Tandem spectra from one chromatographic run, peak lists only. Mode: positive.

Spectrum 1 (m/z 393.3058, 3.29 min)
281.1676 [18]  280.1646 [8]  169.0379 [10]  168.0372 [13]  167.0338 [13]  151.0288 [57]  150.0263 [100]  149.0238 [98]  71.0879 [5]

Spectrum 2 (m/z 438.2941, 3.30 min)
438.2993 [31]  421.3570 [12]  421.2721 [100]  397.2916 [10]  393.2905 [3]  285.1712 [2]  239.1503 [16]  169.0257 [73]  150.0279 [2]  133.0877 [4]  113.0004 [14]  88.1126 [3]

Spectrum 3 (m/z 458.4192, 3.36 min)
458.4221 [71]  423.3835 [3]  398.2961 [12]  397.2762 [2]  395.3819 [2]  88.1133 [100]

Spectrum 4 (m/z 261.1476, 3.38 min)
220.0883 [33]  201.0617 [12]  200.0603 [8]  178.0620 [11]  160.0417 [10]  160.0029 [7]  159.9939 [17]  159.0325 [31]  158.9926 [24]  149.0184 [13]  141.0035 [16]  140.0033 [35]  99.9806 [55]  98.9735 [100]

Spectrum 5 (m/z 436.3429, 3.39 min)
436.3382 [100]  419.3267 [2]  419.3140 [1]  418.3345 [3]  391.2821 [58]  353.2106 [2]  335.1688 [1]  279.1592 [10]  261.1503 [4]  167.0316 [8]  149.0220 [52]  113.1336 [3]  88.1142 [1]  71.0861 [2]

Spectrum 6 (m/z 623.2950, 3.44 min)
623.3005 [100]  605.1758 [1]  588.5167 [2]  582.2845 [2]  578.4712 [1]  563.3096 [2]  563.2159 [3]  560.4960 [1]  414.2688 [1]  413.2597 [1]  233.0811 [3]  167.0331 [1]  88.1167 [1]  59.0632 [5]

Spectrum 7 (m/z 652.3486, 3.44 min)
652.3506 [100]  635.3781 [3]  635.3520 [1]  635.2921 [1]  616.1787 [1]  592.4299 [1]  590.2402 [1]  575.4658 [1]  548.2388 [1]  262.1144 [1]  261.1093 [1]  250.1811 [1]  175.1206 [1]  88.1136 [15]

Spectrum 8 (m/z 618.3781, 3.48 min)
618.3776 [100]  616.3934 [1]  577.2017 [1]  559.1679 [5]  558.1677 [1]  531.2647 [1]  506.1935 [1]  88.1136 [21]

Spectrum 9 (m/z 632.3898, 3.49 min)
632.3887 [100]  615.1766 [2]  614.1541 [5]  600.4674 [5]  570.1760 [3]  570.1525 [2]  542.1542 [2]  533.2711 [3]  498.1554 [3]  242.2833 [6]  220.1766 [3]  219.1705 [5]  102.1277 [19]  88.1132 [2]

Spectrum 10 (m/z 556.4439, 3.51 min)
556.4362 [100]  554.6785 [2]  554.6429 [1]  539.4055 [5]  539.2798 [4]  538.4308 [2]  413.2619 [2]  371.2249 [15]  177.1101 [2]  177.0910 [15]  133.0861 [4]  133.0650 [2]  119.0888 [2]  89.0635 [3]

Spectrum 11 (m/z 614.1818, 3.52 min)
614.1779 [100]  597.5062 [10]  597.4005 [3]  579.4951 [5]  569.3175 [2]  561.4833 [5]  555.1666 [11]  554.2535 [1]  533.4994 [2]  317.2684 [8]  299.2564 [5]  281.2485 [15]  263.2391 [5]  245.2243 [2]

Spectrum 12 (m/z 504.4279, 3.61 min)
504.4228 [81]  486.4213 [8]  469.3482 [20]  446.3778 [56]  428.3620 [100]  391.2816 [23]  353.2052 [10]  313.2692 [7]  167.0315 [9]  165.0911 [7]  164.0824 [6]  149.0211 [8]  133.0658 [6]  88.1120 [14]

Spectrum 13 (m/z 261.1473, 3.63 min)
220.1041 [15]  201.0982 [19]  201.0639 [28]  201.0502 [35]  174.1065 [13]  160.0350 [59]  160.0001 [27]  159.0355 [19]  158.9967 [29]  141.0083 [63]  140.0038 [80]  99.9848 [10]  99.9788 [41]  98.9767 [100]

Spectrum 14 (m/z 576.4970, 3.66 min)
576.4916 [81]  559.4717 [100]  558.4608 [3]  541.4549 [14]  531.2813 [3]  531.2578 [3]  523.4504 [5]  417.3731 [3]  305.2518 [6]  279.2312 [43]  261.2264 [3]  195.1354 [3]  119.0852 [3]  88.1132 [3]

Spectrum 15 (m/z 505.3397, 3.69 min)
505.3391 [100]  488.2893 [7]  487.3924 [4]  447.3736 [3]  446.3752 [2]  422.2659 [2]  418.2364 [3]  392.2830 [5]  338.2213 [2]  187.1472 [3]  149.0215 [3]  133.0655 [6]  115.0875 [4]  59.0633 [13]

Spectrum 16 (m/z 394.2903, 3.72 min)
394.2917 [100]  377.3274 [24]  311.1416 [8]  282.1697 [8]  281.1620 [12]  195.1201 [18]  169.0357 [10]  168.0387 [9]  152.0296 [18]  151.0289 [65]  150.0258 [56]  149.0239 [42]  127.0882 [6]  59.0631 [9]

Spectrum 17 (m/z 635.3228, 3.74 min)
635.3246 [100]  618.1837 [20]  617.1894 [5]  616.1667 [5]  599.4041 [3]  579.2599 [20]  575.3634 [4]  573.1766 [6]  523.1935 [17]  467.1325 [10]  279.1137 [2]  241.1868 [3]  219.1724 [8]  59.0619 [3]

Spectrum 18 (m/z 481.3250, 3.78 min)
481.3285 [47]  464.4184 [12]  463.3156 [3]  446.4034 [6]  446.3590 [4]  413.2701 [18]  327.2889 [100]  256.9987 [2]  253.2520 [3]  121.0979 [2]  90.1208 [5]  89.1164 [17]  88.1141 [40]  59.0682 [2]

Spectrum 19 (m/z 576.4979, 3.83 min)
576.4938 [98]  559.4705 [100]  541.4628 [16]  523.4518 [8]  447.3553 [2]  429.3675 [2]  417.3714 [3]  375.3252 [2]  305.2427 [3]  279.2316 [36]  209.1542 [2]

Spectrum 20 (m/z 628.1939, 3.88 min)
628.1936 [55]  611.1661 [8]  593.1560 [11]  445.1201 [33]  429.0887 [18]  371.1015 [100]  355.0703 [95]  341.0184 [20]  297.0826 [9]  281.0515 [21]  266.9994 [21]  241.0738 [4]  223.0637 [30]  207.0323 [8]

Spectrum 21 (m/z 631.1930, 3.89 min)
631.1925 [100]  596.1547 [11]  448.1190 [19]  447.1181 [9]  374.1001 [46]  373.0999 [38]  372.1019 [35]  371.1012 [14]  358.0686 [37]  357.0673 [33]  356.0703 [31]  355.0697 [14]  224.0636 [9]  223.0631 [11]

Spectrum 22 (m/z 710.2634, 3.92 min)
710.2733 [77]  693.1224 [6]  675.0903 [13]  666.4180 [6]  650.1357 [46]  625.4120 [12]  625.3707 [8]  615.0585 [31]  599.0305 [67]  537.0162 [100]  525.0156 [12]  197.0776 [17]  135.0618 [38]  100.1122 [10]

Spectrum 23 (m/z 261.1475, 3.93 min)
202.1191 [9]  201.0226 [13]  178.0609 [6]  160.0353 [38]  159.9968 [23]  159.0313 [24]  158.9979 [8]  141.0524 [8]  141.0029 [41]  140.9828 [11]  140.0054 [32]  99.9788 [46]  98.9757 [100]  88.1134 [4]

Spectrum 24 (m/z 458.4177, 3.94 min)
458.4199 [94]  441.3496 [100]  423.3350 [13]  398.3386 [9]  398.3081 [12]  398.2880 [22]  397.3600 [9]  363.3087 [8]  353.3274 [20]  352.3242 [7]  337.3354 [7]  335.3234 [20]  317.3111 [9]  88.1127 [95]

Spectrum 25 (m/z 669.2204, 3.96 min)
669.2245 [13]  616.1962 [2]  616.1693 [10]  609.3018 [3]  609.2223 [3]  607.1408 [3]  596.3707 [36]  413.2589 [4]  279.0934 [7]  219.1747 [100]

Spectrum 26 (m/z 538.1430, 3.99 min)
538.1474 [52]  521.1353 [16]  521.1136 [20]  503.1061 [20]  451.2682 [16]  431.0665 [20]  415.0574 [15]  415.0325 [13]  404.3130 [11]  299.0589 [15]  297.0816 [16]  281.0504 [100]  223.0635 [93]  207.0333 [41]

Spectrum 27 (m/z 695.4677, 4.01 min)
695.4772 [100]  678.4354 [38]  635.1873 [6]  622.3950 [4]  622.3630 [2]  580.5359 [63]  489.1813 [4]  460.2732 [7]  433.1157 [3]  407.2612 [3]  404.2204 [3]  242.1122 [8]  219.1725 [87]  59.0642 [3]

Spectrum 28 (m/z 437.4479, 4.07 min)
437.4471 [39]  419.3871 [10]  392.2875 [100]  391.2853 [12]  377.3267 [7]  354.2085 [7]  350.3423 [8]  280.1598 [10]  279.1567 [6]  168.0368 [6]  167.0324 [16]  150.0263 [29]  149.0229 [77]  88.1133 [59]

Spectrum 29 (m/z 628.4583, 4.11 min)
611.4271 [100]  593.1531 [5]  569.3413 [4]  445.1165 [12]  429.0879 [7]  371.0996 [31]  355.0906 [6]  355.0662 [20]  331.3008 [8]  281.0530 [9]  266.9973 [7]  238.1516 [4]  223.0614 [6]  119.0858 [16]

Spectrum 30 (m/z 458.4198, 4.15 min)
458.4212 [82]  398.2962 [18]  397.2983 [2]  286.1678 [4]  173.0417 [3]  88.1135 [100]

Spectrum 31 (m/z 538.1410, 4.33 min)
538.1454 [43]  521.1172 [45]  503.1089 [9]  299.0613 [16]  297.0826 [12]  281.0506 [89]  225.0397 [2]  223.0632 [100]  207.0324 [45]  191.0021 [2]

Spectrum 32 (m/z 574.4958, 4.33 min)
574.4979 [28]  557.4598 [100]  557.3447 [4]  557.3267 [7]  539.4671 [20]  539.4413 [7]  521.4357 [14]  465.4238 [22]  437.4369 [33]  419.4192 [10]  369.3445 [4]  359.2944 [6]  283.2626 [6]  184.1447 [5]

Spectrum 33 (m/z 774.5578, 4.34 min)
774.5590 [100]  756.5546 [56]  184.0731 [17]

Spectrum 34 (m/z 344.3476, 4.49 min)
344.3479 [100]  327.1983 [4]  327.0768 [71]  327.0035 [14]  251.0449 [2]  251.0009 [9]  233.0369 [4]  215.0250 [5]  174.9910 [6]  153.0714 [2]  152.0561 [4]  133.0854 [2]  98.9835 [9]  88.1113 [3]

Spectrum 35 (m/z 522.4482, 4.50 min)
522.4479 [100]  487.3958 [14]  487.3712 [35]  462.2740 [18]  449.3427 [6]  445.3723 [6]  435.2636 [6]  427.3568 [15]  416.2751 [22]  372.9631 [16]  184.0730 [4]  132.1390 [33]  115.0855 [4]  88.1143 [56]

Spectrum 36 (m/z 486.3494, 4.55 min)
486.3528 [100]  484.8131 [2]  469.3992 [2]  469.3656 [2]  469.2970 [3]  468.4120 [2]  451.4130 [9]  451.2567 [2]  433.3645 [1]  426.3336 [2]  405.4089 [1]  399.2458 [5]  235.2381 [1]  88.1124 [33]

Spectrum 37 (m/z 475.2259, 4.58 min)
475.2265 [75]  419.1649 [100]  418.1643 [29]  417.1570 [9]  363.1029 [7]  362.1037 [4]  361.1004 [3]  335.1813 [4]  307.0376 [2]  165.0309 [2]  149.0260 [3]  148.0248 [3]  147.1198 [2]  147.0195 [7]

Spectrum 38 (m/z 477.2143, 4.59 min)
477.2176 [9]  417.1598 [100]  361.0975 [47]  335.1780 [66]  305.0334 [18]  279.1146 [35]  271.2057 [22]  243.1734 [6]  223.0509 [20]  215.1427 [14]  213.1626 [5]  205.0412 [2]  193.0400 [3]  159.0797 [3]

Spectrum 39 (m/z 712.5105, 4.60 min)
712.5121 [100]  710.1627 [1]  694.3818 [3]  694.3506 [9]  652.1425 [1]  643.2837 [3]  624.3266 [1]  621.3108 [8]  621.2816 [5]  571.4368 [6]  565.2523 [1]  321.2412 [1]  89.1171 [3]  88.1132 [20]

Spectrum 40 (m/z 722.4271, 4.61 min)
722.4278 [100]  720.1205 [1]  621.3103 [20]  565.2573 [1]  509.1838 [2]  102.1286 [39]  101.1086 [1]  60.0830 [1]

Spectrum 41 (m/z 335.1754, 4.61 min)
283.1428 [23]  281.1229 [18]  279.1120 [43]  277.1284 [18]  271.1983 [66]  243.1852 [13]  243.1643 [17]  231.1729 [16]  223.0526 [34]  192.1068 [11]  159.0802 [17]  149.0245 [100]  71.0923 [11]  57.0735 [19]

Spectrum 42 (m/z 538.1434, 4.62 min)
538.1436 [46]  521.1160 [91]  503.1067 [31]  415.0255 [10]  400.9922 [8]  326.9595 [9]  299.0610 [14]  297.0855 [14]  281.0499 [100]  225.0484 [7]  223.0628 [57]  221.0800 [5]  207.0320 [28]  147.0647 [7]

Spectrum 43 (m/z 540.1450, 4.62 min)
523.1155 [100]  505.0965 [25]  417.0348 [15]  402.9823 [16]  327.1780 [20]  299.0809 [14]  283.0497 [57]  282.0583 [18]  281.0538 [42]  225.0679 [21]  224.0635 [17]  223.0604 [36]  207.0310 [24]  177.0910 [55]

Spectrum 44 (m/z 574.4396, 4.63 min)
574.4419 [83]  557.4543 [75]  557.3328 [100]  557.3105 [16]  556.4401 [8]  539.4402 [26]  538.4441 [10]  501.2948 [15]  501.2672 [5]  455.3343 [5]  175.1141 [6]  102.1308 [16]

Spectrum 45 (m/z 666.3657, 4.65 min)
666.3671 [100]  621.3087 [90]  565.2444 [8]  509.1830 [11]  453.1232 [2]  433.1542 [2]  335.1755 [2]

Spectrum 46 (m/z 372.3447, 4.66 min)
372.3463 [11]  355.3184 [68]  337.3102 [100]  283.2617 [3]  267.2672 [11]  265.2504 [5]  109.1007 [2]  95.0883 [3]  71.0876 [2]

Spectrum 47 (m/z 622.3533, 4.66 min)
566.2506 [80]  565.2480 [19]  510.1885 [100]  509.1853 [51]  454.1273 [37]  453.1234 [25]  336.1815 [25]  335.1779 [19]  280.1190 [19]  279.1156 [21]  272.2101 [18]  271.2069 [14]  224.0561 [15]  223.0529 [21]

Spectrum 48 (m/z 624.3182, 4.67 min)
624.3181 [100]  568.2560 [18]  567.2540 [5]  512.1938 [20]  511.1892 [13]  510.1840 [3]  456.1313 [4]  455.1274 [4]  337.1848 [2]  336.1801 [2]  281.1212 [2]  280.1183 [2]  272.2080 [2]  224.0552 [2]

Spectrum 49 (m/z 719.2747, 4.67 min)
719.2760 [100]  717.0112 [2]  701.5576 [4]  659.2584 [1]  659.2371 [1]  547.1141 [1]  465.3391 [1]  463.3236 [1]  367.1047 [1]  367.0868 [1]  184.0731 [24]  125.0003 [1]  99.0921 [3]  58.0686 [1]

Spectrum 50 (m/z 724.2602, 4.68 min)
724.2637 [34]  683.2273 [81]  623.3146 [100]  622.3137 [29]  621.3252 [4]  621.3008 [7]  567.2483 [5]  511.2000 [3]  510.1879 [6]  509.1837 [2]  435.1638 [2]  184.0705 [3]  103.1318 [23]  102.1285 [64]

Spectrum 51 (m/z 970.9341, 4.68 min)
970.9257 [5]  950.4637 [5]  683.2436 [6]  683.2167 [6]  660.8831 [7]  660.3979 [8]  660.3727 [4]  639.3340 [4]  638.3461 [14]  638.3307 [16]  621.3085 [100]  565.2433 [9]  509.1825 [19]  350.3407 [93]

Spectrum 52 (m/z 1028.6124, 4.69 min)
1028.6101 [13]  638.3353 [37]  621.3091 [100]  565.2431 [9]  509.1834 [5]  391.2826 [2]

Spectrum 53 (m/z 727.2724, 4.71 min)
727.2656 [56]  686.2310 [62]  685.2380 [4]  683.2828 [100]  670.2025 [4]  645.2953 [29]  644.2900 [3]  643.2888 [4]  621.3053 [5]  565.2530 [2]  509.1866 [4]  184.0726 [7]

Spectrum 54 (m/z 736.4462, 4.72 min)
736.4419 [100]  676.4137 [2]  623.3138 [2]  622.3096 [1]  621.3058 [3]  184.0727 [2]  116.1440 [41]  116.1076 [1]  115.0870 [1]

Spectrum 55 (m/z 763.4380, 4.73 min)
763.4319 [100]  722.2523 [7]  721.3055 [2]  703.2988 [28]  643.2919 [6]  622.3119 [2]  621.3130 [5]  616.1740 [41]  184.0728 [2]  143.1540 [90]  143.1176 [42]

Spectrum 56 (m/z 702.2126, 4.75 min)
702.2103 [100]  667.1736 [20]  519.1375 [5]  445.1189 [54]  429.0878 [56]  371.1005 [74]  355.0695 [72]  341.0176 [34]  297.0815 [13]  281.0506 [22]  266.9986 [14]  223.0632 [18]  207.0311 [5]  184.0729 [6]

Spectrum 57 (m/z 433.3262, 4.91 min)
416.2251 [25]  416.2086 [14]  307.1939 [27]  293.1717 [31]  289.1822 [24]  275.1616 [23]  167.0334 [31]  155.0714 [12]  149.0236 [100]  141.1636 [14]  127.1429 [11]  85.1026 [32]  71.0890 [28]  57.0722 [12]

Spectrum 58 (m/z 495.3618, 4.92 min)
495.3644 [85]  463.4122 [3]  461.3652 [3]  459.4270 [3]  419.3495 [90]  413.2643 [100]  349.2724 [3]  301.1385 [9]  169.0525 [6]  153.0531 [22]  125.0592 [10]  123.1169 [5]  102.1282 [6]  59.0647 [4]

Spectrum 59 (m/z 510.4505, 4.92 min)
510.4468 [100]  493.4633 [3]  493.4393 [16]  475.4471 [18]  475.4067 [5]  469.3666 [13]  269.2645 [2]  269.2424 [4]  184.0714 [7]  135.1110 [4]  104.1086 [4]  100.1142 [5]  88.1136 [92]  71.0907 [4]

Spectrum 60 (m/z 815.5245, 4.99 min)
815.5306 [100]  798.5159 [3]  770.5148 [3]  755.4630 [2]  728.5302 [2]  697.5114 [5]  686.3829 [17]  658.3831 [17]  630.3267 [7]  602.3356 [2]  574.2454 [3]  413.2644 [14]  219.1746 [17]  163.1108 [5]

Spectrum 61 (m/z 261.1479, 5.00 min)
244.1663 [13]  220.0902 [13]  219.1280 [32]  201.0579 [12]  177.0789 [23]  160.0333 [49]  160.0032 [60]  158.9964 [32]  149.0217 [16]  141.0078 [38]  140.0033 [30]  99.9795 [42]  98.9769 [100]  88.1146 [20]

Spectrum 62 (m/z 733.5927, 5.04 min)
733.5955 [19]  675.5414 [100]  184.0726 [27]

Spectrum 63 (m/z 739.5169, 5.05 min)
722.4878 [11]  719.5199 [17]  719.4832 [33]  708.5131 [11]  699.5376 [9]  697.5698 [11]  697.5208 [100]  681.5657 [20]  681.5338 [9]  638.4582 [23]  638.4353 [22]  616.4083 [77]  556.3975 [25]  514.4672 [11]

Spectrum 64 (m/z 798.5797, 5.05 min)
781.5212 [6]  780.5535 [66]  740.5093 [3]  697.5251 [11]  683.5729 [6]  518.3188 [3]  496.3367 [2]  408.3112 [3]  391.2835 [100]  279.1589 [7]  261.1447 [3]  184.0723 [23]  167.0342 [6]  149.0216 [16]

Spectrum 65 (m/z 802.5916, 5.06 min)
802.5834 [100]  784.5785 [72]  722.5556 [6]  184.0724 [17]

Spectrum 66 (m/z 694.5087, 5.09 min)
694.5144 [100]  692.3224 [4]  664.9816 [6]  654.4264 [3]  624.4069 [2]  592.5078 [3]  579.5335 [66]  505.3792 [2]  492.4768 [8]  474.4721 [3]  474.4549 [2]  445.3831 [2]  280.2663 [2]  88.1116 [2]

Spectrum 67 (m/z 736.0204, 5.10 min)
736.0223 [66]  705.9958 [17]  698.5182 [32]  697.5207 [49]  678.5040 [35]  678.4875 [15]  677.5577 [15]  676.2256 [41]  676.1287 [20]  640.1785 [24]  618.1724 [100]  617.1863 [61]  617.1639 [26]  595.4763 [21]

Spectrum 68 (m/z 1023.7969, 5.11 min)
1023.7845 [39]  1005.6566 [100]  1005.6119 [12]  962.8102 [12]  856.5889 [13]  843.5897 [11]  697.5297 [44]  697.4948 [19]  675.5535 [20]  633.3972 [12]  537.5057 [37]  519.5008 [85]  518.4965 [38]  501.4844 [12]

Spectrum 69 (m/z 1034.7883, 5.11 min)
973.8581 [11]  972.4954 [14]  954.4962 [11]  895.2104 [10]  702.5078 [18]  697.5380 [27]  697.5146 [51]  644.3054 [100]  644.2773 [39]  643.2930 [90]  638.4542 [15]  616.1680 [13]  414.2722 [76]  413.2702 [74]

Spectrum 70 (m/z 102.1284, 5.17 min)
102.1291 [100]  84.0814 [1]  74.0977 [1]  60.0844 [39]  60.0478 [43]  59.8987 [1]  58.0694 [2]  53.0072 [1]

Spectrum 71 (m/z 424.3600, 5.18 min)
424.3601 [100]  407.4052 [13]  407.3844 [26]  407.3490 [9]  407.3315 [9]  337.1924 [7]  325.2829 [5]  239.1483 [63]  236.1393 [6]  177.1130 [9]  149.0211 [5]  133.0869 [17]  89.0625 [11]  88.1109 [6]

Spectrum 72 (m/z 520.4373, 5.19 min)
520.4312 [100]  503.4338 [10]  503.3701 [32]  503.3110 [13]  503.2892 [14]  414.2681 [20]  369.2964 [14]  351.2943 [40]  351.2763 [8]  239.2376 [10]  184.0721 [9]  104.1065 [1]  102.1301 [4]  88.1139 [37]

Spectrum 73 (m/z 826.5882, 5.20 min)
826.5882 [100]  809.5225 [3]  809.4960 [3]  808.5846 [53]  806.5448 [2]  766.4929 [2]  723.5471 [2]  549.4857 [28]  528.2675 [2]  436.3412 [1]  283.2307 [1]  184.0717 [11]

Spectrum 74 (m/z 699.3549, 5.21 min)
675.5523 [11]  675.5159 [6]  657.1667 [7]  640.4766 [15]  639.1640 [100]  638.1660 [9]  638.1321 [5]  595.1747 [18]  551.1605 [3]  540.4754 [5]  522.1308 [5]  499.1479 [3]  184.0741 [12]

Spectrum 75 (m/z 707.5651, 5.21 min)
707.5643 [100]  648.4918 [21]  524.4985 [13]  518.4919 [1]  500.4839 [1]  494.4999 [1]  494.4792 [1]  184.0732 [1]

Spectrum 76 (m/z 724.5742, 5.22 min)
722.2340 [2]  665.4694 [100]  664.4669 [12]  541.4774 [60]  540.4734 [13]  146.9811 [2]

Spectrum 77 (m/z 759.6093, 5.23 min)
759.6097 [20]  701.5571 [100]  184.0729 [24]

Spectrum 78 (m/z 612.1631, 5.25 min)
612.1613 [88]  595.1399 [29]  373.0829 [8]  371.1000 [7]  355.0692 [96]  299.0629 [9]  297.0828 [64]  281.0503 [100]  266.9988 [8]  265.0191 [3]  223.0630 [32]  207.0315 [16]

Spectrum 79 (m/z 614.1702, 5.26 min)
614.1663 [100]  597.1396 [12]  373.0923 [5]  357.0669 [30]  356.0706 [9]  355.0689 [14]  299.0787 [19]  298.0826 [7]  297.0815 [15]  283.0486 [21]  282.0522 [11]  281.0517 [25]  225.0607 [6]  223.0647 [9]

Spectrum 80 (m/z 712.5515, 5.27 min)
702.5566 [10]  701.5552 [80]  700.5381 [6]  695.5081 [100]  677.4966 [26]  664.4641 [31]  653.4680 [46]  540.4778 [20]  529.4811 [24]  528.4734 [6]  519.4775 [8]  281.2478 [9]  239.2358 [10]  184.0721 [29]

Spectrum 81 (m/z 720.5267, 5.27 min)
720.5327 [47]  690.9963 [3]  621.3447 [100]  616.1848 [3]  518.4922 [3]  500.4843 [3]  184.0718 [3]  100.1123 [2]

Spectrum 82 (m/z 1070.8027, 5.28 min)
1070.7996 [100]  724.5372 [11]  723.5601 [4]  723.5430 [6]  717.4930 [4]  701.5519 [9]  699.5521 [3]  680.4239 [9]  680.3953 [11]  679.4078 [7]  679.3701 [6]  621.3641 [8]  621.3429 [4]  165.0858 [3]

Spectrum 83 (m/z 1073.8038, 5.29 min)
1073.8058 [96]  969.5055 [3]  779.5292 [3]  726.4981 [2]  724.5368 [22]  723.5401 [100]  723.4995 [2]  712.5511 [4]  664.4901 [3]  664.4662 [5]  664.4427 [8]  643.3265 [18]  540.4622 [9]  453.3209 [3]

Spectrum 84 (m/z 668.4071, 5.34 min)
668.4073 [28]  651.3788 [100]  623.3383 [4]  595.3135 [28]  539.2552 [9]  309.1865 [3]  253.1218 [7]  231.0744 [4]  215.1464 [5]  159.0799 [8]

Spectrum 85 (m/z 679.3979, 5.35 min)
677.2167 [5]  621.3420 [26]  619.1860 [35]  619.1463 [4]  618.1708 [9]  186.0751 [12]  185.0782 [33]  184.0733 [100]  59.0627 [30]

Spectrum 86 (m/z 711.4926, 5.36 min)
711.5022 [100]  709.2221 [1]  652.4654 [24]  528.4722 [13]  59.0634 [6]

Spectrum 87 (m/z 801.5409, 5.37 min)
743.5381 [13]  742.4485 [100]  741.4452 [8]  739.4953 [6]  618.4553 [82]  617.4536 [17]  596.4710 [7]  219.1755 [9]  185.0760 [5]  184.0724 [39]

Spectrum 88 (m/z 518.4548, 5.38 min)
518.4589 [100]  483.3739 [1]  483.3351 [1]  431.3521 [16]  367.3437 [2]  264.2717 [1]  189.0984 [1]  167.0654 [4]  128.0735 [1]  100.1140 [1]  88.1141 [35]

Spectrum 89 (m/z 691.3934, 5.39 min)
691.3972 [12]  689.3644 [2]  673.5571 [4]  186.0779 [15]  185.0759 [34]  184.0732 [100]  124.9997 [2]

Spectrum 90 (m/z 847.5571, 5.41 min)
847.5500 [100]  830.5231 [34]  788.4981 [8]  787.5389 [11]  787.5130 [18]  774.5488 [7]  774.4635 [6]  770.5045 [32]  711.5319 [4]  664.5324 [4]  630.3118 [5]  574.2539 [5]  552.3427 [25]  219.1741 [10]

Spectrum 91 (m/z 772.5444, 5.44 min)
772.5463 [100]  770.0751 [1]  749.5488 [1]  737.5262 [1]  713.4827 [1]  712.5405 [17]  711.5478 [1]  653.4737 [3]  529.4758 [1]  184.0729 [11]

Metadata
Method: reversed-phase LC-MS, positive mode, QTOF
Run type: pooled QC
Dataset: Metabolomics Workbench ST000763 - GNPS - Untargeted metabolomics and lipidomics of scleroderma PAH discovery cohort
